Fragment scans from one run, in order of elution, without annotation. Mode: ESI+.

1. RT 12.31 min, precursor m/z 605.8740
strong (>30%): 158.963 200.952 265.962
medium (5-30%): 129.987 135.055 184.874 196.989 197.970 216.918 218.919 226.948 227.949 232.058 242.930 243.939 268.957 279.116 294.258 298.909 309.019 311.926 336.922 368.882 440.215 444.023 447.902 503.776 505.395

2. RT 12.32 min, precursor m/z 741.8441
strong (>30%): 200.953 226.952 265.959 336.924 401.941 469.910
medium (5-30%): 129.987 132.989 149.128 158.955 192.004 197.971 227.959 266.969 294.935 310.929 329.253 333.121 333.950 362.926 404.932 430.917 432.371 441.916 446.905 472.903 608.872 643.828

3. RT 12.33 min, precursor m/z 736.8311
strong (>30%): 226.951 430.912
medium (5-30%): 123.944 158.965 200.949 227.956 270.972 294.935 307.013 309.977 336.919 362.927 419.346 432.936 464.894 469.936 485.140 498.893 530.863 532.859 536.988 566.887 567.884 573.872 601.530 634.872 641.413 702.857

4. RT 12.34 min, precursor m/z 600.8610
strong (>30%): 200.949 226.950 362.925 363.927 430.910
medium (5-30%): 90.978 148.931 158.962 166.065 218.924 228.954 243.931 258.948 260.125 265.957 294.932 326.901 363.112 397.100 430.963 498.893 536.818 555.270 558.565 566.881 566.918 569.912 598.892

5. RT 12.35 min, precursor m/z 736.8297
strong (>30%): 158.968 226.950 362.926 430.914 702.861
medium (5-30%): 200.958 208.194 228.955 289.153 294.932 352.909 393.292 419.373 435.418 437.168 474.926 498.899 500.917 566.891 569.877 576.414 600.264 600.874 634.861 640.832 670.339 694.041 702.877

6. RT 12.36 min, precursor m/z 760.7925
strong (>30%): 216.921 226.951
medium (5-30%): 158.964 194.961 200.954 219.087 243.948 285.930 286.906 294.932 311.940 336.933 336.968 352.901 353.910 358.890 362.928 369.199 393.296 401.927 407.051 420.907 422.888 430.915 474.358 478.363 498.097 551.434

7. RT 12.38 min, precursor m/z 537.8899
strong (>30%): 129.988 197.976 200.954
medium (5-30%): 128.957 158.965 159.975 160.799 198.979 221.975 226.955 230.916 264.992 265.160 265.960 266.981 268.101 277.134 282.296 294.947 298.917 304.099 306.244 319.187 376.338 432.090 437.252 536.328 536.388

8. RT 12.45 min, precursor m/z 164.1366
strong (>30%): 134.099 135.104
medium (5-30%): 93.069 94.065 104.052 105.059 106.080 119.072 120.082 121.087 122.095 132.080 136.113 138.091 146.092 148.111 149.121
weak (<5%): 106.063 107.072 108.094 134.890 135.992 137.090 144.911 149.056 150.088 150.127

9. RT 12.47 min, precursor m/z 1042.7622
strong (>30%): 226.949 362.921 430.913 498.904 634.874 702.863
medium (5-30%): 226.904 226.979 227.954 362.971 363.943 403.079 406.302 490.872 522.605 566.896 567.911 573.515 574.378 636.846 677.844 707.298 765.880 770.860 771.840 772.866 819.808 838.837

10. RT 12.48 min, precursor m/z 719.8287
strong (>30%): 226.951 379.921
medium (5-30%): 147.044 158.961 197.980 200.956 242.926 243.942 244.933 265.967 294.936 310.926 311.931 312.939 336.924 352.903 362.931 378.912 401.933 416.368 420.884 472.971 522.609 565.403 580.792 597.374 618.513 717.560

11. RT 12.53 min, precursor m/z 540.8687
strong (>30%): 200.952
medium (5-30%): 107.080 123.043 128.114 129.987 132.991 135.005 155.100 158.961 159.971 175.947 188.114 197.971 201.951 226.951 253.230 265.959 266.966 268.937 282.306 429.328 470.298 472.233 475.396 523.264 535.471 538.284 538.585

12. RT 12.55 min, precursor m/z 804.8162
strong (>30%): 226.950 362.924 430.913 634.871
medium (5-30%): 122.926 135.005 139.089 150.127 158.965 216.925 265.962 328.973 394.875 411.110 447.913 463.860 464.370 464.838 469.371 535.238 567.906 598.971 634.902 676.282 703.887 705.871 790.513 801.671

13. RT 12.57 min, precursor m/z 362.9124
strong (>30%): 158.965
medium (5-30%): 90.974 156.106 159.969 226.946 230.063 231.069 232.062 241.055 242.067 274.278 361.188 361.253
weak (<5%): 175.149 214.048 227.201 234.187 349.149

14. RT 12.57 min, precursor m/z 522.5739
strong (>30%): 135.003 158.963 200.951 205.157 211.051 226.954 231.106 237.141 252.991 271.313 274.258 281.173 336.932 337.932 385.176 454.225 464.277 520.257
medium (5-30%): 453.500 520.839

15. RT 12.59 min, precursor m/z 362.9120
strong (>30%): 158.966
medium (5-30%): 149.116 159.963 160.978 179.147 182.895 194.077 213.118 226.954 230.059 231.068 232.056 238.053 240.053 242.064 289.132 291.149 361.155 361.242
weak (<5%): 159.148 159.904 230.224

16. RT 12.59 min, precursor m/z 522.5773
strong (>30%): 162.943 189.086 193.078 200.955 216.926 226.951 249.160 270.312 271.337 311.227 327.219 343.192 363.292 372.122 373.763 385.184 388.908 453.094 455.312 461.315 496.970 507.303 517.489 518.367 520.109 520.485
medium (5-30%): 518.970

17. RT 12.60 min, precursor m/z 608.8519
strong (>30%): 200.952 336.927 362.933
medium (5-30%): 114.885 175.042 201.949 226.951 265.963 267.163 268.941 311.936 334.972 337.939 358.012 404.918 405.931 430.919 432.392 446.901 451.215 472.899 473.899 515.887 528.379 543.249 547.330 585.471 605.543

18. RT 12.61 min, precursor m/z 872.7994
strong (>30%): 226.952 430.918
medium (5-30%): 158.964 162.976 184.079 217.105 294.941 295.943 320.230 362.938 411.164 498.905 500.258 530.893 537.895 566.884 566.916 605.886 608.897 634.870 673.869 702.872 704.862 714.992 743.881 745.261 787.553 869.708

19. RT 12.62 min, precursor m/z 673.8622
strong (>30%): 200.954 226.954 265.963 336.928
medium (5-30%): 130.991 158.964 174.944 192.047 193.191 228.957 251.121 266.964 268.945 271.218 302.220 309.116 311.911 317.139 335.034 337.947 394.884 400.902 402.965 404.922 420.878 531.448 540.900 582.868

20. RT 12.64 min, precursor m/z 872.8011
strong (>30%): 158.964 226.952 362.930 498.889
medium (5-30%): 135.005 159.001 226.164 265.976 277.179 294.938 363.943 430.911 432.924 463.890 498.916 561.479 566.889 579.896 598.853 603.505 634.873 673.892 702.884 772.864 838.846 839.857 869.717 870.492

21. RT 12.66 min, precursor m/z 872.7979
strong (>30%): 226.948 430.914 498.896
medium (5-30%): 158.965 197.977 227.947 294.947 359.143 362.927 417.379 447.343 463.871 536.351 561.481 566.887 598.845 599.861 610.893 618.551 634.878 687.379 702.846 703.897 707.376 716.573 733.555 782.807 852.538

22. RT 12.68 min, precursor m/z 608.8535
strong (>30%): 200.951 226.948
medium (5-30%): 106.956 129.988 158.963 197.975 227.959 232.054 249.185 250.110 265.961 266.968 307.952 311.016 311.926 336.033 362.932 366.915 376.951 378.920 379.909 404.924 407.258 430.915 552.564 576.360 605.433 606.398

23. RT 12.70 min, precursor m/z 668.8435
strong (>30%): 226.949 362.918 498.899
medium (5-30%): 158.961 227.945 294.938 327.118 334.029 336.927 351.201 363.932 393.926 421.898 430.912 431.912 432.920 464.834 499.002 502.861 530.842 534.151 566.889 567.872 597.379 631.808 634.875 638.876 666.627

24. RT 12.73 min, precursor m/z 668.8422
strong (>30%): 226.949 294.936 362.925 430.909 498.894 566.887 567.889 634.874
medium (5-30%): 158.966 232.242 241.034 273.017 279.181 327.900 361.782 396.889 425.125 426.966 462.845 465.190 580.917 581.028 611.470 650.397 651.875 658.911 665.507 666.489

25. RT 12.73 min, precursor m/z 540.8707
strong (>30%): 200.949
medium (5-30%): 129.987 130.988 131.129 150.128 158.962 197.974 201.026 201.949 216.929 226.949 236.128 265.962 268.942 291.913 299.080 336.949 385.175 407.222 472.313 493.253 520.542 538.581
weak (<5%): 269.069

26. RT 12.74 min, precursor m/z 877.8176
strong (>30%): 226.948 362.921 430.911 469.925
medium (5-30%): 123.128 158.968 200.947 227.956 243.938 244.974 265.960 265.978 337.925 348.306 355.080 377.322 401.935 404.916 405.930 431.923 447.906 470.968 472.897 491.879 567.868 605.883 704.871 718.852

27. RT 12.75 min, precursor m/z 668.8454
strong (>30%): 226.949 362.925 430.911 498.901
medium (5-30%): 158.963 193.067 227.953 294.936 295.936 311.286 327.896 363.937 397.086 401.944 431.031 431.914 498.945 531.856 532.852 566.890 580.448 587.860 599.469 601.068 634.869 660.829 666.520 666.621

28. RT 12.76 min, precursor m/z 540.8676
strong (>30%): 129.987 200.951 201.955
medium (5-30%): 76.928 135.007 158.964 173.076 174.942 198.988 200.809 201.218 226.950 230.922 243.935 245.105 265.957 267.961 281.294 294.947 319.187 378.921 435.339 443.310 501.398 539.294

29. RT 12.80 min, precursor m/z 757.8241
strong (>30%): 226.951 420.882
medium (5-30%): 158.963 203.060 216.920 227.950 265.958 268.933 281.935 283.010 283.057 336.926 352.891 362.920 363.926 378.934 386.307 405.910 426.766 430.919 447.385 534.389 557.875 608.890 614.518 651.965 744.848 755.627

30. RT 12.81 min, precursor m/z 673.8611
strong (>30%): 158.965 200.951 226.950 265.960 336.928 362.927
medium (5-30%): 92.979 129.991 132.984 242.924 268.944 279.123 334.973 344.271 393.048 401.928 404.900 430.914 431.913 443.919 447.903 469.952 499.916 502.866 554.495 587.385 614.410 670.648

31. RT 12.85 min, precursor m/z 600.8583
strong (>30%): 226.951 362.927 430.915
medium (5-30%): 158.967 192.029 216.921 227.947 228.952 230.929 232.893 242.914 294.940 306.258 326.905 363.930 378.902 395.114 395.894 431.916 433.937 485.042 498.902 505.726 513.395 555.442 566.891 595.841 599.305

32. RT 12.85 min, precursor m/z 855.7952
strong (>30%): 226.950 362.919 447.899
medium (5-30%): 158.960 175.958 200.950 227.947 242.921 243.942 265.962 294.941 311.010 311.923 336.912 336.937 381.899 403.317 409.158 432.910 446.907 472.916 514.895 515.890 540.935 605.908 624.822 663.858 786.648

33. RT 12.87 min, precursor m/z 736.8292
strong (>30%): 226.951 362.929 430.912 634.872
medium (5-30%): 147.082 158.964 172.982 175.035 200.965 227.960 228.946 229.962 294.936 295.940 381.295 431.918 433.295 448.405 464.322 465.223 498.896 518.504 559.107 566.902 567.909 702.870 704.854 721.569

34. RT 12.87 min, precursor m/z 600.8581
strong (>30%): 226.950 362.926 430.912
medium (5-30%): 158.965 200.946 216.919 227.948 242.918 259.908 294.933 295.949 362.205 363.786 388.814 394.886 434.900 447.903 462.878 463.190 466.210 498.911 500.896 560.011 566.894 570.886 598.395 598.536 598.882

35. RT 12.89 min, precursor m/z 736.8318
strong (>30%): 226.950 430.919 566.884 702.880
medium (5-30%): 159.969 226.984 227.955 242.926 293.140 294.937 362.926 362.963 363.281 363.946 377.313 380.889 391.307 401.939 431.912 445.939 446.898 498.901 499.001 500.901 597.855 634.881 689.369 734.501

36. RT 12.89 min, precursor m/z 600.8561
strong (>30%): 226.950 362.928 430.914
medium (5-30%): 125.091 158.964 215.100 227.956 230.932 258.992 294.942 301.147 326.897 361.119 364.945 399.272 404.923 420.892 430.979 431.917 432.902 465.219 498.905 529.332 530.872 533.012 574.144 582.865 598.381

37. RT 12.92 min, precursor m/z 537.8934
strong (>30%): 129.987 197.979 200.951 265.962
medium (5-30%): 128.956 130.986 131.949 158.962 159.969 161.126 163.095 199.000 226.950 237.965 268.243 281.289 336.922 389.219 389.443 389.919 393.313 469.375 480.299 526.401 534.699 535.329

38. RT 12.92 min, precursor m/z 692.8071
strong (>30%): 216.924 226.951 352.889
medium (5-30%): 135.000 158.960 176.008 200.952 217.967 218.920 227.950 294.950 336.926 337.927 353.165 354.897 380.936 403.934 404.923 430.921 443.929 451.111 474.919 489.035 507.139 531.863 541.906 608.869 690.778

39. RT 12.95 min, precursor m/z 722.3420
strong (>30%): 226.950 362.924 430.919
medium (5-30%): 226.985 265.968 294.934 295.318 295.934 311.049 326.937 333.951 336.928 381.088 395.274 446.911 447.866 447.907 461.039 472.895 498.894 537.928 566.923 582.870 586.574 608.878 673.898 702.885 719.583

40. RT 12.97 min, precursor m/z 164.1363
strong (>30%): 120.081 134.096 135.103
medium (5-30%): 93.073 94.064 103.058 106.065 107.073 108.086 121.091 132.096 136.108 145.083 146.102 147.085 147.102 148.109 149.119 162.133
weak (<5%): 107.128 134.059 145.129 146.118

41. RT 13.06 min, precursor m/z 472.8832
strong (>30%): 129.985 132.988 158.964 200.953 226.950 471.325
medium (5-30%): 106.952 175.949 201.961 203.235 267.075 327.165 341.958 413.159 470.295 471.375

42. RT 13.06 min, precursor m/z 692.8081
strong (>30%): 226.950 352.898 362.927
medium (5-30%): 158.961 159.970 176.004 200.952 216.927 218.921 268.962 284.905 294.932 336.928 353.918 354.889 366.012 406.941 414.990 420.881 422.887 423.072 430.944 431.919 473.932 498.903 502.881 512.920 571.868

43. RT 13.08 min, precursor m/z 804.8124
strong (>30%): 226.948 362.921 430.907 566.883
medium (5-30%): 158.960 161.016 212.981 227.955 228.957 265.967 294.933 336.933 363.927 364.930 391.335 404.910 472.917 498.891 501.511 515.255 530.856 540.885 618.556 634.866 702.863 770.840 800.456 802.504

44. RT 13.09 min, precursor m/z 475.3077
strong (>30%): 200.951
medium (5-30%): 135.005 158.959 159.962 174.949 175.951 177.154 226.954 242.919 273.181 324.036 328.126 357.204 388.207 406.225 407.056 407.261 431.236 457.307 460.257 461.770

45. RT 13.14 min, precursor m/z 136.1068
strong (>30%): 120.080 121.087 134.096
medium (5-30%): 93.906 103.057 106.064 106.087 106.106 107.069 108.081 117.053 118.059 119.075 122.087 132.079
weak (<5%): 121.138 121.162 121.952

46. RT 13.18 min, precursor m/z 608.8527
strong (>30%): 200.951
medium (5-30%): 158.963 201.956 216.931 226.952 242.925 268.941 310.919 336.925 362.927 378.901 430.920
weak (<5%): 80.886 106.949 128.994 160.967 174.952 227.952 228.952 249.161 265.956 289.925 300.884 340.294 340.361 363.933 432.915 432.989

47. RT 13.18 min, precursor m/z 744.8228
strong (>30%): 158.965 226.951 336.924 472.904 540.890 634.879
medium (5-30%): 106.953 174.939 200.951 242.926 362.928 404.910 430.919 446.894 466.232 473.920 475.956 519.506 520.504 535.872 541.898 589.398 608.878 609.878 625.356 648.854 702.864 726.136

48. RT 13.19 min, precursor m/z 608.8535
strong (>30%): 200.950
medium (5-30%): 158.964 201.949 226.950 242.924 310.929 336.926
weak (<5%): 106.952 202.958 230.920 243.930 244.947 265.964 294.939 306.883 341.153 404.901 421.315 423.209 430.945 446.903 449.116 453.259 477.214 512.863 582.864 607.311 608.857

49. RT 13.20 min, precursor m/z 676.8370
strong (>30%): 200.951 226.950 336.926
medium (5-30%): 158.962 159.973 242.924 261.891 266.036 266.966 268.954 294.932 304.891 310.913 337.925 338.929 349.206 351.143 362.927 368.087 378.904 404.913 405.920 430.917 442.865 446.889 508.958 582.936 617.363

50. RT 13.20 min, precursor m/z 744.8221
strong (>30%): 200.952 226.952 336.923 362.928 404.916 472.908
medium (5-30%): 158.963 174.956 184.077 228.952 242.930 244.922 266.910 268.953 337.932 338.923 339.300 382.288 405.919 406.932 430.912 432.914 446.900 470.880 477.193 498.891 583.888 651.796

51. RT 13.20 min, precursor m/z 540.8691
strong (>30%): 200.950 226.951
medium (5-30%): 132.961 135.007 158.961 172.948 174.939 201.953 202.959 210.998 211.090 220.929 227.952 228.949 235.133 242.926 262.923 270.941 306.882 310.957 318.047 336.928 362.921 378.911 379.918 404.017 416.874 489.241

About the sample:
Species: Acropora yongei
Mass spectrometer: maXis
Extract: 70% methanol
Method: C18 UPLC, positive ESI, maXis Q-TOF
Material: coral tissue extract
Title: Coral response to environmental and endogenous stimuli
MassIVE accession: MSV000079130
